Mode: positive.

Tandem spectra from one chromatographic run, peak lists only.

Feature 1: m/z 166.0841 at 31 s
[84.961,60]
[103.055,70]
[120.081,1000]
[143.887,52]
[149.059,70]
[166.086,258]

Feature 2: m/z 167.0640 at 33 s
[77.038,50]
[84.960,229]
[89.060,48]
[93.071,68]
[102.970,48]
[103.057,59]
[113.024,61]
[120.079,1000]
[120.983,45]
[121.072,45]
[121.085,68]
[123.118,54]
[125.058,59]
[125.988,136]
[131.048,68]
[134.041,77]
[144.001,152]
[149.059,81]
[149.102,41]
[162.005,131]

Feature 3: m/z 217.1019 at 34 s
[97.029,39]
[120.966,53]
[128.018,41]
[157.051,48]
[158.117,43]
[167.023,112]
[170.082,46]
[181.043,71]
[182.950,55]
[184.044,69]
[189.002,41]
[193.986,62]
[195.959,37]
[198.077,43]
[200.000,69]
[201.035,37]
[201.136,66]
[217.104,1000]

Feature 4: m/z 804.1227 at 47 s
[181.090,66]
[183.101,1000]
[184.105,190]
[185.071,101]
[187.100,101]
[248.957,85]
[258.031,76]
[306.129,60]
[361.985,114]
[380.877,51]
[395.964,89]
[512.935,73]
[521.040,51]
[530.638,111]
[577.499,54]
[591.875,79]
[601.535,66]
[606.419,79]
[627.519,63]
[644.990,57]
[645.036,152]
[658.095,63]
[661.927,51]
[691.326,108]
[770.724,51]

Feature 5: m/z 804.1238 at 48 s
[139.043,64]
[173.085,93]
[181.082,161]
[182.085,69]
[183.100,1000]
[184.102,128]
[185.114,78]
[185.205,55]
[299.969,43]
[402.964,48]
[426.307,67]
[537.129,52]
[538.844,59]
[567.108,52]
[591.744,71]
[595.962,48]
[599.515,69]
[622.033,52]
[627.314,45]
[639.826,55]
[644.010,145]
[644.937,50]
[645.133,48]
[665.531,48]
[715.153,67]
[748.718,52]
[749.211,69]
[800.839,48]

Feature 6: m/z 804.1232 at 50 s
[181.084,210]
[183.098,1000]
[184.082,109]
[184.106,45]
[201.916,82]
[231.140,53]
[331.793,53]
[342.924,45]
[351.078,51]
[356.394,74]
[403.920,48]
[416.991,53]
[445.026,90]
[461.024,64]
[478.017,48]
[491.496,53]
[501.946,93]
[517.473,85]
[570.921,96]
[585.400,64]
[600.213,77]
[633.582,59]
[644.012,165]
[645.008,51]
[666.471,51]
[676.922,56]
[692.006,53]
[711.070,56]

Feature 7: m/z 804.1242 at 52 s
[181.084,165]
[183.100,1000]
[184.099,122]
[202.071,54]
[269.045,48]
[374.067,43]
[383.092,52]
[392.036,41]
[463.143,43]
[470.504,54]
[538.536,43]
[547.041,43]
[548.775,46]
[584.966,46]
[605.091,50]
[607.984,43]
[614.050,54]
[615.337,52]
[618.970,46]
[644.016,228]
[645.004,72]
[690.004,65]
[699.158,70]

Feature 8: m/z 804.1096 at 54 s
[165.133,61]
[181.083,132]
[183.098,1000]
[184.096,91]
[185.115,55]
[296.921,50]
[344.874,52]
[351.151,61]
[354.986,69]
[382.015,55]
[413.115,74]
[417.081,52]
[483.692,50]
[484.745,58]
[487.020,52]
[510.929,91]
[539.115,44]
[539.564,50]
[625.012,66]
[630.980,47]
[635.985,96]
[644.005,154]
[644.891,66]
[644.995,47]
[649.176,44]
[660.193,69]
[707.118,94]
[778.822,61]

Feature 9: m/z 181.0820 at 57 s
[95.086,68]
[124.035,41]
[125.981,45]
[127.040,65]
[133.020,54]
[141.961,124]
[151.071,63]
[152.994,74]
[159.965,79]
[159.985,65]
[161.063,74]
[168.971,50]
[177.009,38]
[181.084,1000]

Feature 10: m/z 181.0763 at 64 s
[135.076,1000]
[139.956,530]
[141.957,500]

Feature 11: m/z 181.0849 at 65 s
[90.949,58]
[99.035,65]
[113.962,51]
[119.083,41]
[123.080,51]
[131.979,71]
[150.042,67]
[154.018,76]
[159.964,67]
[161.030,48]
[177.000,51]
[181.083,1000]

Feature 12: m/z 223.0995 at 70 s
[84.965,596]
[145.044,511]
[149.072,383]
[150.040,1000]
[158.912,575]
[169.126,511]
[192.885,447]
[193.032,638]
[207.067,447]
